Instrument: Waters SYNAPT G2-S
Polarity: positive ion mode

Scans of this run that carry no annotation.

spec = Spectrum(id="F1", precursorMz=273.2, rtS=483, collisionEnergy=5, ms2=[(151.0, 41), (255.1, 30), (273.2, 100)])

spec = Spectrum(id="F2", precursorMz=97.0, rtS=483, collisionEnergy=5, ms2=[(78.5, 100)])

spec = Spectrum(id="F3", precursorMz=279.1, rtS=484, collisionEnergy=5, ms2=[(52.4, 9), (110.9, 5), (126.5, 9), (135.4, 6), (148.4, 6), (194.6, 5), (201.0, 37), (203.1, 7), (231.8, 5), (235.1, 9), (236.1, 5), (263.0, 7), (268.1, 9), (279.1, 100)])

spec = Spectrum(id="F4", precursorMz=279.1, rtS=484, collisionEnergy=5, ms2=[(84.7, 4), (97.0, 5), (134.1, 6), (135.2, 3), (142.0, 3), (146.9, 3), (173.1, 3), (180.9, 5), (201.0, 40), (204.0, 3), (232.1, 3), (278.8, 15), (279.1, 100), (279.3, 4)])

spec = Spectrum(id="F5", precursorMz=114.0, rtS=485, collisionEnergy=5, ms2=[(52.9, 51), (54.5, 36), (55.3, 48), (58.2, 39), (62.6, 40), (66.3, 88), (69.0, 26), (69.3, 45), (72.4, 38), (73.1, 26), (92.5, 100), (96.9, 78), (106.1, 51), (112.1, 26)])

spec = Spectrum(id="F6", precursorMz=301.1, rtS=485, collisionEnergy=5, ms2=[(54.5, 100), (161.5, 31), (200.3, 31), (202.5, 71), (220.6, 56), (227.0, 56), (231.1, 53), (232.2, 81), (237.6, 32), (253.0, 59), (260.0, 36), (260.9, 59), (282.5, 47), (301.1, 86)])

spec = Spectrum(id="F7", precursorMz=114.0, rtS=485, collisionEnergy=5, ms2=[(114.0, 100)])

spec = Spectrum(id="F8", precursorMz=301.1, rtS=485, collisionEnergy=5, ms2=[(63.9, 53), (73.1, 20), (75.7, 17), (155.9, 27), (171.8, 19), (174.9, 18), (218.2, 55), (219.0, 49), (227.0, 25), (271.8, 21), (274.6, 29), (286.2, 33), (291.5, 38), (301.1, 100)])

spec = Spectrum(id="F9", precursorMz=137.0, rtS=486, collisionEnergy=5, ms2=[(55.2, 48), (57.5, 100), (58.9, 24), (60.0, 22), (62.7, 46), (68.7, 34), (84.0, 31), (86.8, 31), (96.0, 24), (112.2, 22), (116.1, 24), (131.8, 23), (136.9, 27), (137.0, 23)])

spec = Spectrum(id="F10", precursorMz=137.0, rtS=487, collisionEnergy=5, ms2=[(91.9, 36), (97.0, 36), (99.0, 38), (137.0, 100)])

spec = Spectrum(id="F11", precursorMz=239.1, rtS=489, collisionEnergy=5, ms2=[(67.8, 100), (86.5, 26), (91.6, 15), (97.7, 16), (103.0, 29), (111.9, 17), (112.8, 16), (140.1, 20), (157.2, 16), (160.2, 20), (163.2, 15), (220.7, 17), (223.7, 18), (228.9, 16)])

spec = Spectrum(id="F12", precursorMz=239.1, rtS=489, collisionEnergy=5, ms2=[(52.0, 11), (83.9, 37), (126.1, 12), (128.4, 11), (133.8, 26), (136.4, 13), (149.9, 11), (161.0, 100), (183.0, 17), (194.0, 11), (196.7, 14), (225.5, 12), (239.1, 11), (239.1, 13)])

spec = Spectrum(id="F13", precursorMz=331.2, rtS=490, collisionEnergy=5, ms2=[(51.9, 70), (60.3, 41), (61.7, 22), (65.8, 73), (70.9, 28), (105.6, 31), (105.6, 23), (113.4, 22), (208.3, 27), (220.4, 43), (246.9, 31), (295.9, 25), (319.4, 65), (331.2, 100)])

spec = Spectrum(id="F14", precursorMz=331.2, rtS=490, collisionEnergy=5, ms2=[(52.2, 10), (73.8, 7), (89.0, 7), (147.1, 9), (235.0, 10), (249.0, 6), (249.4, 13), (260.1, 100), (273.1, 6), (286.2, 9), (292.8, 6), (331.1, 6), (331.2, 13), (331.2, 39)])

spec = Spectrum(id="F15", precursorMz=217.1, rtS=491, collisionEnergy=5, ms2=[(51.0, 64), (57.7, 44), (73.3, 24), (78.7, 40), (82.7, 18), (85.7, 22), (90.1, 26), (115.4, 94), (148.5, 100), (149.1, 18), (190.7, 28), (192.9, 18), (194.3, 72), (208.4, 24)])

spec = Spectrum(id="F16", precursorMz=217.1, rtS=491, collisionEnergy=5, ms2=[(53.6, 52), (57.9, 17), (60.9, 17), (72.1, 22), (88.0, 55), (141.0, 32), (152.9, 21), (168.0, 33), (177.5, 31), (201.1, 32), (204.6, 15), (205.3, 40), (217.1, 100)])

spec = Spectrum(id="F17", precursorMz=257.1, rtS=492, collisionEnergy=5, ms2=[(59.6, 22), (120.2, 32), (143.6, 20), (149.5, 46), (160.7, 31), (186.3, 22), (202.5, 31), (204.2, 43), (224.7, 32), (225.4, 22), (228.8, 35), (249.7, 100), (257.1, 22), (257.1, 66)])

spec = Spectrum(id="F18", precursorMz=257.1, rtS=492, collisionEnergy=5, ms2=[(52.3, 10), (77.7, 26), (140.1, 9), (177.8, 24), (201.4, 14), (208.0, 22), (219.0, 7), (223.1, 8), (241.2, 11), (241.4, 9), (256.9, 11), (257.1, 17), (257.1, 100)])

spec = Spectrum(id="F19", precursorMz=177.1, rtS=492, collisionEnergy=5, ms2=[(52.9, 45), (62.9, 28), (73.6, 32), (86.6, 29), (87.6, 94), (126.2, 41), (139.0, 28), (148.1, 34), (159.1, 31), (161.0, 100), (167.6, 36), (169.9, 77), (175.4, 30), (177.1, 70)])

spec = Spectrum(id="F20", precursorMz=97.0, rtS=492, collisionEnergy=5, ms2=[(53.9, 75), (81.1, 100), (83.9, 54), (85.7, 89)])

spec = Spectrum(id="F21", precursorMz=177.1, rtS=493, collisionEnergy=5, ms2=[(77.7, 43), (123.7, 53), (137.0, 94), (137.0, 96), (149.0, 73), (155.8, 48), (159.1, 79), (159.1, 100), (177.1, 22), (177.1, 69)])

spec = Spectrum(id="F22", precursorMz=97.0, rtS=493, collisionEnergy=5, ms2=[(54.8, 100)])

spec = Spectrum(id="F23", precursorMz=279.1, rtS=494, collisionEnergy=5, ms2=[(54.6, 12), (56.5, 5), (63.4, 8), (100.8, 7), (102.2, 6), (142.7, 5), (199.6, 6), (201.0, 38), (222.1, 8), (227.2, 6), (240.8, 5), (270.2, 6), (279.1, 100), (279.3, 5)])

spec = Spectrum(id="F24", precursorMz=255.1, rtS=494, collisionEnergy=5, ms2=[(57.6, 10), (70.7, 7), (101.0, 10), (102.5, 7), (114.0, 10), (163.8, 14), (171.3, 7), (173.7, 8), (177.0, 12), (188.8, 7), (225.1, 11), (240.4, 18), (255.1, 100)])

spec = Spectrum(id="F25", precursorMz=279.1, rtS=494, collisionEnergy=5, ms2=[(51.5, 5), (201.0, 22), (202.0, 3), (202.1, 2), (222.6, 3), (234.5, 5), (235.1, 4), (237.0, 4), (260.4, 3), (279.1, 100), (279.1, 3), (279.2, 4), (279.4, 4), (279.4, 8)])

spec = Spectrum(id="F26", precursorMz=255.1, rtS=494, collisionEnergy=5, ms2=[(56.8, 100), (122.3, 12), (146.8, 20), (180.4, 45), (194.9, 16), (255.1, 52), (255.1, 14), (255.2, 14)])

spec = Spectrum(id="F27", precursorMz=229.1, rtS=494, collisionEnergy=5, ms2=[(63.9, 41), (75.7, 71), (76.2, 29), (89.9, 29), (98.7, 32), (112.3, 40), (120.8, 87), (129.2, 54), (130.8, 49), (159.4, 26), (173.1, 29), (174.5, 24), (189.6, 40), (222.0, 100)])

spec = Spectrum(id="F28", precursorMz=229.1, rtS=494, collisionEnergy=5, ms2=[(57.0, 44), (101.0, 25), (113.6, 49), (144.1, 16), (159.7, 21), (179.7, 17), (187.9, 34), (190.9, 20), (229.1, 100)])

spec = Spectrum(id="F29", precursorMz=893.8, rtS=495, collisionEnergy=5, ms2=[(325.7, 66), (375.9, 46), (404.9, 46), (474.5, 53), (481.6, 62), (509.3, 91), (548.2, 79), (558.1, 46), (558.7, 40), (558.9, 93), (642.4, 46), (789.2, 100), (834.1, 48), (834.5, 96)])

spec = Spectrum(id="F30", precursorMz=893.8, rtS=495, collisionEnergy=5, ms2=[(261.5, 38), (337.3, 86), (392.8, 75), (446.1, 47), (469.7, 100), (607.7, 47), (672.1, 69), (674.7, 41), (679.8, 50), (703.5, 58), (759.4, 53), (814.4, 43), (822.5, 90), (859.6, 34)])
